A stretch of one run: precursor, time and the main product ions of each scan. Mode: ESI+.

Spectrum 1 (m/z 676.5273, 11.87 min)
m/z	Relative intensity
676.5278	1000
674.5047	38
673.5387	27
663.4481	22
611.5234	32
610.5208	141
607.3988	24
551.3360	36
495.2617	41
397.2934	48
396.2888	226
395.2747	156
394.2732	533
303.2204	26

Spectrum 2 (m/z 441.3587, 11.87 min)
m/z	Relative intensity
441.3549	1000
439.4751	417
438.4681	568
368.3910	188
176.0694	274
158.1544	113

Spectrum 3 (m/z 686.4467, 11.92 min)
m/z	Relative intensity
686.4454	1000
684.5703	42
684.5173	109
683.5237	73
683.4381	71
670.7727	63
617.5073	59
616.4993	333
615.4951	898
481.3168	57
204.1433	52
101.0725	65

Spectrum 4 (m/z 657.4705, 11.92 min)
m/z	Relative intensity
657.4641	79
655.5428	53
655.5112	46
654.5186	62
591.4846	109
590.4834	617
589.4815	1000
90.9771	61

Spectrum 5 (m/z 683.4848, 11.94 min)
m/z	Relative intensity
617.5151	81
616.4976	319
615.4939	1000
90.9784	49

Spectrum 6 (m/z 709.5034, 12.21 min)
m/z	Relative intensity
707.5648	47
706.5765	40
706.4758	70
706.1416	80
705.8007	67
643.5141	111
642.5156	362
641.5138	1000

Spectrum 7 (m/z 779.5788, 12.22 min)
m/z	Relative intensity
779.5801	1000
777.6530	12
776.6493	28
776.5756	12
775.6362	10
642.5043	21
641.5117	91
641.4210	12
622.4924	20
621.4915	26
615.5048	10
600.5026	33
599.5042	43
501.3491	19
500.3409	46
499.3400	133
499.2810	14
478.3567	13
477.3563	35
263.2370	15
181.0835	19
95.0873	18

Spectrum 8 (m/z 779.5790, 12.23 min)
m/z	Relative intensity
779.5786	1000
777.6032	6
776.6470	27
776.5521	8
775.6414	8
642.5157	24
641.5106	47
623.5017	7
622.4872	21
621.4832	38
600.5067	21
599.5060	28
501.3541	9
500.3416	43
499.3393	117
497.3198	5
479.3654	5
478.3663	17
477.3618	32
317.2116	6
264.2399	6
263.2375	12
181.0856	34
141.0946	7
123.1189	6
95.0890	7
81.0729	5

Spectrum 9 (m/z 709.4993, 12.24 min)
m/z	Relative intensity
707.5696	66
707.1630	49
706.8147	70
706.4791	144
706.1428	71
643.5188	120
642.5150	539
641.5122	1000
641.4324	64

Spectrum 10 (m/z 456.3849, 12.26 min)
m/z	Relative intensity
456.3848	1000
453.4906	36
191.0914	39
190.0870	207
187.0367	21

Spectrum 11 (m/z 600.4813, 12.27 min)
m/z	Relative intensity
600.4784	1000
335.3005	24
261.1842	25

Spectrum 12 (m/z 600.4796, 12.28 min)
m/z	Relative intensity
600.4808	1000
597.5015	31

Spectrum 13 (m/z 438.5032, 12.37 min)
m/z	Relative intensity
438.5044	1000
436.4428	31
242.2851	33

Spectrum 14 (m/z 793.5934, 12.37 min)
m/z	Relative intensity
793.5944	1000
791.5475	19
791.3427	13
656.5240	16
655.5292	35
629.5084	15
622.4860	22
621.4880	40
600.5104	22
599.5063	19
515.3640	16
514.3528	22
513.3580	85
499.3738	20
491.3793	29
195.0983	45
195.0611	30

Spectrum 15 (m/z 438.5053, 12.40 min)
m/z	Relative intensity
438.5035	1000
436.4848	48

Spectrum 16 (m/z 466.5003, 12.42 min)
m/z	Relative intensity
466.4992	1000
464.4772	40
242.2499	55

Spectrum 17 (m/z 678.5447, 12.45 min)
m/z	Relative intensity
678.5435	1000
398.2935	54
397.2916	185
396.2863	594
321.2317	44

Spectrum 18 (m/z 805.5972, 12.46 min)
m/z	Relative intensity
805.5959	1000
803.6628	33
803.5920	68
802.5939	25
600.5203	27
599.5013	48
526.3623	49
525.3607	127
507.3665	32
503.3698	30
207.1012	78
119.0876	31

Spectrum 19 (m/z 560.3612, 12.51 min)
m/z	Relative intensity
560.3609	1000
558.4324	26
557.4368	108
326.3074	103
309.3036	30
309.2783	16
308.2972	320
300.2903	45
294.0652	53
283.2847	34
282.2808	218
253.0356	19
114.0381	26

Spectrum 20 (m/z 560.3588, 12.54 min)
m/z	Relative intensity
560.3600	1000
558.5284	18
558.4697	27
557.4407	119
308.2968	56
294.0625	64
282.2819	23
253.0398	13
114.0392	31

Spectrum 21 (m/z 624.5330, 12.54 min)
m/z	Relative intensity
624.5342	362
623.0317	158
622.0289	1000
540.0067	125
477.9886	42
323.3138	52
322.3127	243
321.2982	53
320.2959	228

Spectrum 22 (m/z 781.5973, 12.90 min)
m/z	Relative intensity
781.5964	1000
778.5962	18
643.5319	50
624.4791	17
623.5018	45
601.5092	33
502.3602	34
501.3537	66
500.3447	36
499.3423	91
479.3835	37
477.3636	26
181.0828	48

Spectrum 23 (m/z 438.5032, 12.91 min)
m/z	Relative intensity
438.5054	1000
436.4012	13
242.2846	18

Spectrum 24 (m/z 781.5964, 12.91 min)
m/z	Relative intensity
781.5961	1000
779.9260	18
644.5195	36
643.5263	74
624.4916	19
623.4993	33
602.5190	24
601.5165	46
502.3588	20
501.3559	82
500.3427	39
499.3385	81
479.3772	27
318.2176	20
181.0845	21

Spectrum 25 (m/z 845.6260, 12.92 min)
m/z	Relative intensity
845.6245	1000
844.0574	29
843.6137	95
843.5598	55
643.5298	21
621.4902	36
566.3904	38
565.3868	141
563.3676	20
247.1315	27

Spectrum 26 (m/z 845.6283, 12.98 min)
m/z	Relative intensity
845.6257	1000
844.0555	9
843.9644	14
843.6113	126
781.6128	9
622.4881	11
621.4854	28
600.4998	19
599.5083	35
567.4014	9
566.3939	51
565.3901	119
563.3657	16
544.4166	16
543.4072	22
263.2317	12
248.1340	17
247.1296	59
245.1154	11
207.1369	9
186.1274	9

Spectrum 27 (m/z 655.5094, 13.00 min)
m/z	Relative intensity
655.5109	1000
653.6058	89
652.6157	109
607.5402	80
343.2073	108

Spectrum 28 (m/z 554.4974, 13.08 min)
m/z	Relative intensity
552.4954	63
551.6329	231
551.5007	70
550.6277	53
318.2829	77
317.2677	198
316.2681	1000
299.2383	108
240.2390	72
239.2392	152
95.0848	76
78.0408	72

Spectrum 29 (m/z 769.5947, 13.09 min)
m/z	Relative intensity
769.5959	1000
768.0315	21
643.5344	19
632.5275	65
631.5350	54
601.5137	27
600.5046	37
599.5029	136
598.4892	21
576.5219	21
514.3566	38
513.3574	63
492.3861	22
491.3735	26
490.3536	36
489.3606	80
263.2389	27
195.1009	61
170.0540	28
109.1030	22

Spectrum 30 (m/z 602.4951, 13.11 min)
m/z	Relative intensity
602.4954	1000
365.1083	115
216.9229	28
124.0863	30

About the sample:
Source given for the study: food metagenome
MS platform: maXis
This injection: material: Sesame_oil; method: C18 reverse phase UHPLC, ESI positive, Bruker maXis impact HD; food category: food_source_plant; extract: ethanol-water (9:1); setting: liquid
Dataset: GFOP - Food - Beverage - Data set 1
Keywords: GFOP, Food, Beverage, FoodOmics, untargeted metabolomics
